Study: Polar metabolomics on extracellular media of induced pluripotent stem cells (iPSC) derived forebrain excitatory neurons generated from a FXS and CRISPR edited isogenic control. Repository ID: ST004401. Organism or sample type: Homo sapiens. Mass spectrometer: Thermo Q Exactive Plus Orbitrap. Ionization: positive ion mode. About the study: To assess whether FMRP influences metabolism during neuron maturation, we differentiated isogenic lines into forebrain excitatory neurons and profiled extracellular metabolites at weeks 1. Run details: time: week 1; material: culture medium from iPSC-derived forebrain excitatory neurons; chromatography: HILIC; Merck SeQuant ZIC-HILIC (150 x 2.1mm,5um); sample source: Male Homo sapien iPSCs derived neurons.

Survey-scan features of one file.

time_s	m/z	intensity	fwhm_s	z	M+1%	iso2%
794	240.112	3.3e4	25	-	-	-
794	238.144	2.3e4	25	-	-	-
795	254.092	1.6e5	25	-	-	-
795	276.074	6.4e4	19	-	-	-
795	371.200	4.3e4	17	-	-	-
795	311.049	3.8e4	17	-	-	-
795	408.188	3.6e4	16	-	-	-
795	242.175	3.4e4	20	-	-	-
795	319.030	2.6e4	12	-	-	-
795	259.063	2.5e4	20	-	-	-
797	238.115	1.9e5	26	-	-	-
797	175.044	5.6e4	22	-	-	-
797	317.060	2.8e4	10	-	-	-
797	213.123	2.5e4	23	-	-	-
797	79.022	2.4e4	23	-	-	-
797	85.051	2.3e4	19	-	-	-
798	213.075	4.7e4	23	-	-	-
798	180.074	4.5e4	22	-	-	-
798	241.065	4.4e4	22	-	-	-
798	156.150	3.4e4	154	-	-	-
798	235.048	3.3e4	19	-	-	-
799	277.073	5.0e4	26	-	-	-
799	211.200	4.1e4	69	-	-	-
799	131.129	4.0e4	39	-	-	-
799	253.058	3.3e4	27	-	-	-
799	160.097	3.0e4	91	-	-	-
799	156.080	2.7e4	19	-	-	-
799	216.123	2.3e4	16	-	-	-
801	70.066	2.4e5	12	-	-	-
801	368.196	4.9e4	27	-	-	-
801	175.194	3.5e4	12	-	-	-
801	111.044	3.2e4	45	-	-	-
801	129.074	2.5e4	12	-	-	-
801	239.116	2.5e4	12	-	-	-
802	105.111	3.3e4	35	-	-	-
802	165.070	2.9e4	9	-	-	-
802	268.104	2.9e4	113	-	-	-
802	171.153	2.7e4	10	-	-	-
802	170.081	2.5e4	17	-	-	-
802	168.946	2.2e4	29	-	-	-
804	154.098	2.5e4	19	-	-	-
804	167.107	2.2e4	13	-	-	-
804	167.082	2.1e4	13	-	-	-
805	209.154	1.8e4	9	-	-	-
807	247.176	4.8e4	32	-	-	-
807	283.165	3.0e4	19	-	-	-
807	252.144	3.0e4	152	-	-	-
808	197.129	3.2e4	12	-	-	-
808	286.237	3.1e4	44	-	-	-
808	314.269	2.3e4	10	-	-	-
808	81.070	2.2e4	6	-	-	-
810	212.084	4.7e4	16	-	-	-
810	106.053	2.5e4	41	-	-	-
810	212.033	2.4e4	9	-	-	-
810	123.081	2.3e4	20	-	-	-
810	94.046	2.0e4	10	-	-	-
810	173.129	2.0e4	45	-	-	-
811	201.160	3.7e4	138	-	-	-
811	160.116	2.5e4	17	-	-	-
811	166.097	2.3e4	13	-	-	-
811	190.134	2.2e4	16	-	-	-
811	149.082	1.9e4	16	-	-	-
811	212.165	1.7e4	12	-	-	-
812	70.066	2.4e5	105	-	-	-
812	229.166	7.3e4	45	-	-	-
812	223.954	3.9e4	58	-	-	-
812	234.918	3.4e4	99	-	-	-
812	149.071	2.5e4	16	-	-	-
812	179.118	2.2e4	25	-	-	-
812	156.074	2.1e4	16	-	-	-
812	252.159	1.9e4	15	-	-	-
814	113.091	5.3e4	62	-	-	-
814	97.085	2.6e4	28	-	-	-
814	167.090	2.3e4	12	-	-	-
815	195.138	2.7e4	19	-	-	-
815	187.108	2.2e4	12	-	-	-
817	111.056	1.9e5	25	-	-	-
817	137.082	2.6e4	45	-	-	-
817	123.092	2.3e4	62	-	-	-
817	182.118	1.8e4	12	-	-	-
818	131.118	4.1e5	7	-	-	-
818	213.123	2.4e4	15	-	-	-
820	124.039	1.9e4	32	-	-	-
820	155.107	1.7e4	13	-	-	-
821	201.973	3.5e4	110	-	-	-
821	222.921	2.4e4	41	-	-	-
821	87.045	2.4e4	48	-	-	-
823	131.118	4.1e5	6	-	-	-
823	261.946	2.7e4	73	-	-	-
823	140.069	2.6e4	39	-	-	-
823	126.103	2.3e4	20	-	-	-
823	125.986	2.1e4	35	-	-	-
823	212.986	2.0e4	20	-	-	-
823	153.091	1.8e4	9	-	-	-
824	104.071	3.3e5	9	-	-	-
824	186.912	2.2e4	23	-	-	-
824	297.960	2.2e4	33	-	-	-
825	206.190	2.0e4	9	-	-	-
827	242.175	2.5e4	10	-	-	-
827	220.170	1.9e4	9	-	-	-
828	110.072	2.9e5	112	-	-	-
828	199.041	2.7e4	33	-	-	-
828	197.017	2.3e4	23	-	-	-
831	145.108	4.4e4	80	-	-	-
831	274.057	2.8e4	48	-	-	-
831	143.011	2.5e4	30	-	-	-
831	166.098	2.4e4	32	-	-	-
831	200.201	2.3e4	22	-	-	-
831	212.164	1.9e4	22	-	-	-
831	121.973	1.7e4	9	-	-	-
833	211.952	3.2e4	102	-	-	-
833	373.322	2.3e4	39	-	-	-
833	154.053	2.3e4	12	-	-	-
833	155.107	2.2e4	22	-	-	-
833	582.272	2.2e4	16	-	-	-
833	146.154	2.1e4	45	-	-	-
833	116.127	2.0e4	19	-	-	-
834	124.041	1.8e5	65	-	-	-
834	146.092	2.2e4	15	-	-	-
836	212.087	3.3e4	12	-	-	-
836	127.123	2.8e4	100	-	-	-
836	123.081	2.2e4	13	-	-	-
836	116.962	1.6e4	13	-	-	-
837	291.068	2.6e4	26	-	-	-
837	118.074	2.5e4	23	-	-	-
837	219.983	2.2e4	16	-	-	-
837	231.983	2.2e4	12	-	-	-
837	220.925	2.0e4	9	-	-	-
839	125.038	2.0e5	85	-	-	-
839	173.992	2.6e4	12	-	-	-
839	124.004	2.0e4	26	-	-	-
840	170.925	3.1e4	54	-	-	-
840	212.986	2.7e4	13	-	-	-
840	128.101	2.7e4	22	-	-	-
840	119.040	2.4e4	26	-	-	-
840	212.033	2.4e4	76	-	-	-
840	149.082	1.9e4	16	-	-	-
840	168.946	1.8e4	17	-	-	-
841	104.071	3.4e5	7	-	-	-
841	232.169	3.5e4	75	-	-	-
841	160.133	2.6e4	147	-	-	-
841	194.940	2.5e4	32	-	-	-
841	374.903	1.9e4	19	-	-	-
841	199.176	1.7e4	13	-	-	-
843	111.056	1.8e5	23	-	-	-
843	182.085	7.9e4	16	-	-	-
843	159.100	3.0e4	179	-	-	-
843	135.077	2.9e4	58	-	-	-
843	220.040	2.6e4	45	-	-	-
843	200.128	1.5e4	13	-	-	-
844	197.129	2.7e4	36	-	-	-
844	117.960	2.6e4	10	-	-	-
844	198.124	2.2e4	19	-	-	-
844	123.007	2.1e4	22	-	-	-
844	209.154	2.0e4	13	-	-	-
846	128.071	2.2e5	126	1	9	-
846	99.092	9.0e4	83	-	-	-
846	115.055	2.2e4	10	-	-	-
846	162.076	2.0e4	17	-	-	-
846	110.097	1.9e4	13	-	-	-
846	241.216	1.6e4	13	-	-	-
846	600.283	1.5e4	12	-	-	-
847	154.053	2.4e4	7	-	-	-
847	213.123	2.2e4	44	-	-	-
849	221.023	2.9e4	10	-	-	-
849	134.081	2.3e4	17	-	-	-
849	283.165	2.3e4	51	-	-	-
849	405.199	2.3e4	12	-	-	-
850	127.098	3.6e5	55	-	-	-
850	141.051	2.8e5	328	-	-	-
850	120.091	4.3e4	28	-	-	-
850	234.149	2.0e4	13	-	-	-
850	200.164	1.8e4	6	-	-	-
850	235.180	1.6e4	13	-	-	-
852	180.138	2.6e4	51	-	-	-
852	74.117	2.5e4	44	-	-	-
852	183.169	2.3e4	38	-	-	-
853	104.107	2.6e5	71	-	-	-
853	183.028	3.0e4	87	-	-	-
853	81.070	2.7e4	77	-	-	-
853	107.049	2.6e4	49	-	-	-
853	158.137	2.2e4	29	-	-	-
855	238.180	2.7e4	51	-	-	-
855	201.123	1.7e4	15	-	-	-
856	118.074	2.9e4	9	-	-	-
856	148.087	2.5e4	9	-	-	-
856	165.071	2.4e4	29	-	-	-
856	168.946	1.9e4	9	-	-	-
857	200.201	2.3e4	36	-	-	-
857	103.131	2.2e4	12	-	-	-
857	200.128	1.7e4	12	-	-	-
857	188.941	1.6e4	7	-	-	-
859	118.069	2.5e4	45	-	-	-
860	131.118	4.3e5	55	-	-	-
860	117.139	3.3e4	160	-	-	-
860	231.983	3.0e4	9	-	-	-
860	186.149	2.3e4	57	-	-	-
860	182.032	2.3e4	32	-	-	-
860	197.017	2.2e4	29	-	-	-
860	220.170	2.2e4	46	-	-	-
860	290.269	1.9e4	20	-	-	-
860	223.119	1.7e4	9	-	-	-
860	163.123	1.6e4	9	-	-	-
862	84.056	3.3e4	100	-	-	-
862	162.907	2.5e4	13	-	-	-
862	236.128	2.4e4	7	-	-	-
862	129.070	1.9e4	13	-	-	-
862	203.107	1.8e4	19	-	-	-
863	212.084	4.8e4	22	-	-	-
863	156.150	2.5e4	49	-	-	-
863	200.165	2.1e4	9	-	-	-
865	198.080	3.2e4	42	-	-	-
865	212.986	2.6e4	71	-	-	-
865	128.101	2.5e4	12	-	-	-
865	140.070	2.5e4	46	-	-	-
865	314.269	2.3e4	32	-	-	-
866	125.038	2.0e5	22	-	-	-
866	268.893	3.2e4	62	-	-	-
866	199.041	3.1e4	25	-	-	-
866	168.123	1.8e4	23	-	-	-
868	154.097	2.2e4	20	-	-	-
869	373.322	3.0e4	71	-	-	-
869	173.992	2.5e4	42	-	-	-
869	84.012	2.1e4	13	-	-	-
869	185.129	2.0e4	23	-	-	-
871	137.107	2.1e4	51	-	-	-
871	188.092	2.0e4	19	-	-	-
871	165.071	2.0e4	10	-	-	-
871	97.085	2.0e4	13	-	-	-
872	234.149	2.4e4	42	-	-	-
872	304.937	2.2e4	10	-	-	-
872	134.081	2.2e4	16	-	-	-
873	374.903	2.8e4	12	-	-	-
873	116.127	2.7e4	15	-	-	-
873	74.117	2.5e4	32	-	-	-
873	183.102	2.2e4	22	-	-	-
873	143.011	1.9e4	26	-	-	-
873	183.169	1.9e4	15	-	-	-
875	83.061	2.6e5	42	-	-	-
875	118.074	3.1e4	41	-	-	-
875	118.099	2.4e4	29	-	-	-
875	164.120	2.2e4	23	-	-	-
875	168.946	1.6e4	10	-	-	-
876	195.138	2.9e4	96	-	-	-
876	165.102	2.4e4	58	-	-	-
876	758.221	2.4e4	68	-	-	-
876	224.134	1.9e4	22	-	-	-
876	265.112	1.6e4	16	-	-	-
878	94.046	2.9e4	65	-	-	-
878	166.098	2.3e4	20	-	-	-
878	76.104	2.2e4	10	-	-	-
878	98.985	2.0e4	13	-	-	-
879	212.106	4.2e4	51	-	-	-
879	296.926	2.7e4	49	-	-	-
879	116.962	2.2e4	38	-	-	-
879	133.097	2.0e4	33	-	-	-
879	83.050	1.8e4	7	-	-	-
879	216.123	1.7e4	19	-	-	-
879	162.091	1.6e4	12	-	-	-
881	150.077	3.5e4	144	-	-	-
881	84.012	2.3e4	13	-	-	-
881	162.907	1.8e4	15	-	-	-
881	71.069	1.6e4	23	-	-	-
882	149.071	3.0e4	107	-	-	-
882	146.154	2.6e4	19	-	-	-
882	174.112	2.3e4	93	-	-	-
882	226.107	2.0e4	12	-	-	-
882	199.176	1.8e4	35	-	-	-
884	111.056	2.0e5	119	-	-	-
884	206.025	3.0e4	13	-	-	-
884	123.081	2.5e4	65	-	-	-
884	140.069	2.3e4	32	-	-	-
885	88.073	3.1e4	48	-	-	-
885	227.103	2.9e4	33	-	-	-
885	286.238	2.9e4	41	-	-	-
885	138.103	2.6e4	30	-	-	-
885	179.118	2.1e4	13	-	-	-
885	97.085	2.0e4	10	-	-	-
885	253.965	1.9e4	25	-	-	-
885	139.126	1.7e4	12	-	-	-
886	212.084	4.8e4	33	-	-	-
886	153.091	2.5e4	76	-	-	-
886	311.269	1.8e4	13	-	-	-
888	219.983	2.4e4	15	-	-	-
888	177.127	1.6e4	9	-	-	-
889	104.071	3.4e5	17	1	5	-
889	170.925	2.9e4	25	-	-	-
889	160.116	2.6e4	25	-	-	-
889	326.280	2.2e4	49	-	-	-
889	243.913	2.2e4	60	-	-	-
889	238.943	1.9e4	12	-	-	-
891	83.061	2.5e5	12	-	-	-
891	74.095	1.2e5	22	-	-	-
891	118.092	5.1e4	33	-	-	-
891	85.051	2.4e4	90	-	-	-
891	196.133	2.0e4	12	-	-	-
892	131.118	4.0e5	17	-	-	-
892	290.034	2.5e4	19	-	-	-
892	170.081	2.5e4	28	-	-	-
892	130.050	2.2e4	33	-	-	-
894	238.144	2.0e4	39	-	-	-
894	129.070	1.9e4	29	-	-	-
895	267.173	2.3e4	13	-	-	-
895	165.071	2.0e4	16	-	-	-
895	187.144	1.9e4	15	-	-	-
897	83.061	2.4e5	6	-	-	-
897	236.128	2.0e4	15	-	-	-
897	221.931	1.9e4	29	-	-	-
898	314.269	2.7e4	12	-	-	-
898	189.123	2.3e4	9	-	-	-
898	167.090	2.0e4	23	-	-	-
900	124.004	2.9e4	35	-	-	-
900	97.065	2.0e4	17	-	-	-
900	230.175	2.0e4	22	-	-	-
901	166.098	2.9e4	32	-	-	-
901	758.221	2.4e4	9	-	-	-
901	218.949	2.2e4	26	-	-	-
901	269.247	2.0e4	12	-	-	-
902	181.122	2.7e4	41	-	-	-
902	146.154	2.3e4	17	-	-	-
902	209.154	2.1e4	16	-	-	-
902	200.165	2.0e4	35	-	-	-
902	278.202	1.9e4	12	-	-	-
902	685.203	1.9e4	28	-	-	-
902	169.072	1.7e4	12	-	-	-
904	173.992	2.6e4	26	-	-	-
904	134.081	2.6e4	26	-	-	-
905	261.946	2.7e4	25	-	-	-
905	184.133	2.7e4	109	-	-	-
905	158.137	2.6e4	15	-	-	-
905	200.201	2.6e4	52	-	-	-
905	154.053	2.0e4	9	-	-	-
905	224.134	1.8e4	16	-	-	-
905	192.175	1.6e4	15	-	-	-
905	120.093	1.5e4	19	-	-	-
907	131.118	3.8e5	16	-	-	-
907	125.038	1.9e5	52	-	-	-
907	116.962	2.5e4	9	-	-	-
907	235.180	2.3e4	30	-	-	-
907	118.069	2.2e4	20	-	-	-
907	275.175	1.9e4	10	-	-	-
908	115.050	3.1e4	100	-	-	-
908	203.184	2.4e4	97	-	-	-
908	153.066	2.4e4	16	-	-	-
908	74.077	2.2e4	20	-	-	-
908	239.932	1.8e4	12	-	-	-
910	220.170	2.3e4	39	-	-	-
910	167.082	1.9e4	12	-	-	-
910	89.073	1.8e4	17	-	-	-
911	118.082	7.9e4	31	-	-	-
913	143.011	2.2e4	16	-	-	-
913	196.133	2.0e4	16	-	-	-
913	71.069	1.9e4	12	-	-	-
914	241.216	2.1e4	17	-	-	-
916	251.070	2.7e4	12	-	-	-
916	213.123	2.5e4	57	-	-	-
916	116.127	2.2e4	16	-	-	-
916	183.029	2.1e4	16	-	-	-
917	104.071	3.2e5	9	-	-	-
917	238.943	2.4e4	17	-	-	-
917	169.072	2.1e4	25	-	-	-
918	215.094	3.7e4	142	-	-	-
918	232.169	3.3e4	51	-	-	-
918	167.107	2.6e4	62	-	-	-
918	199.041	2.4e4	16	-	-	-
918	168.946	2.0e4	10	-	-	-
918	126.128	1.8e4	25	-	-	-
918	124.004	1.7e4	10	-	-	-
920	168.123	2.3e4	17	-	-	-
920	304.937	2.3e4	12	-	-	-
920	227.102	2.0e4	16	-	-	-
921	104.071	3.2e5	12	1	7	-
921	84.056	2.4e4	28	-	-	-
921	118.074	2.2e4	28	-	-	-
921	238.144	2.1e4	10	-	-	-
921	261.946	1.9e4	12	-	-	-
923	156.150	2.3e4	58	-	-	-
923	127.123	2.2e4	15	-	-	-
923	133.097	1.8e4	19	-	-	-
923	199.176	1.7e4	9	-	-	-
924	124.041	1.7e5	54	-	-	-
924	74.118	2.8e4	41	-	-	-
924	283.165	2.3e4	45	-	-	-
924	285.181	2.0e4	10	-	-	-
924	173.129	2.0e4	17	-	-	-
926	170.081	1.8e4	10	-	-	-
927	83.061	2.8e5	39	-	-	-
927	118.083	5.9e4	13	-	-	-
927	165.102	2.5e4	44	-	-	-
929	199.108	2.2e4	29	-	-	-
929	230.175	2.1e4	9	-	-	-
929	167.090	1.6e4	15	-	-	-
930	88.079	3.0e4	10	-	-	-
930	203.107	2.3e4	10	-	-	-
930	188.107	2.2e4	61	-	-	-
930	164.120	1.8e4	15	-	-	-
930	167.082	1.7e4	17	-	-	-
932	110.072	1.9e5	46	-	-	-
932	274.057	2.4e4	62	-	-	-
932	275.175	2.2e4	35	-	-	-
